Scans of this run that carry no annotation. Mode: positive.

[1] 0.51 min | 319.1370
strong (>30%): 319.1363
medium (5-30%): 95.1007 161.0898 185.0567 201.0560 214.1036 254.0999 256.0314 259.0357 277.1513 300.1528 301.0499 301.1145 317.1512

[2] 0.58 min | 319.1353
strong (>30%): 319.1382
medium (5-30%): 201.0755
weak (<5%): 153.0431 157.0947 180.9917 186.0930 191.0206 207.9496 214.9578 227.1059 236.0996 294.1494 295.0471 303.0759

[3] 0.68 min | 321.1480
strong (>30%): 319.1378 321.1495
weak (<5%): 311.1481

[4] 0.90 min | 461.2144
strong (>30%): 242.1016
medium (5-30%): 119.0646 146.0141 153.0594 173.1229 177.0396 242.0622 244.0545 294.0741 294.9669 387.2529 388.1773 459.1715 461.2078

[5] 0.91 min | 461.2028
strong (>30%): 242.1005
medium (5-30%): 220.9294 224.0865 243.1072 278.0729 318.0181 356.3941 368.1351 376.0071 416.1099 425.1644 430.1918 459.0268 459.1078

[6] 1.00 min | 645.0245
strong (>30%): 210.0599 262.9136 271.9046 309.0679 380.0351 426.3464 456.8867 475.1123 475.1866 479.2698 518.3346 524.0389 552.9093 563.2807

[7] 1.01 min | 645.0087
strong (>30%): 645.0177
medium (5-30%): 125.8287 197.0299 216.9558 250.9641 338.0970 376.0310 446.9929 481.9352 496.8566 537.6232 565.0127 627.8411 643.2638

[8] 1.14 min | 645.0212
strong (>30%): 290.9607 295.9403 329.0283 349.1064 408.0458 420.8819 437.0500 472.9146 512.7881 527.9515 539.9509 637.9734 641.5245 642.5219

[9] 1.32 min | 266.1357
strong (>30%): 166.0875 266.1385
medium (5-30%): 137.9830 139.1199 148.0726 165.0981 167.9614 187.0207 190.9616 201.0575 211.0316 217.0587 219.1365 224.9324

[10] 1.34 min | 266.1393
strong (>30%): 266.1391
medium (5-30%): 84.9592 125.0645 166.0903 167.0936 172.0076 178.1912 193.0226 202.0896 229.0416 239.9502 249.1152 257.0752 262.8772

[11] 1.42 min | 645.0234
strong (>30%): 249.0625 289.0384 375.9742 380.9680 405.9334 459.2222 467.2234 513.0295 521.7159 534.1819 558.0135 568.7847 577.0804

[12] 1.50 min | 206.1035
strong (>30%): 146.0594 188.0710
medium (5-30%): 118.0632 119.0724 144.0776 159.0888
weak (<5%): 130.0651 189.0762

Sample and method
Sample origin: Homo sapiens
Mass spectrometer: maXis
Study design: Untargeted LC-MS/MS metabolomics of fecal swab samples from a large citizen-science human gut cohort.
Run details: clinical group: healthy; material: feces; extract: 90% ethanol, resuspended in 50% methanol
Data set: AmericanGut3K dataset
MassIVE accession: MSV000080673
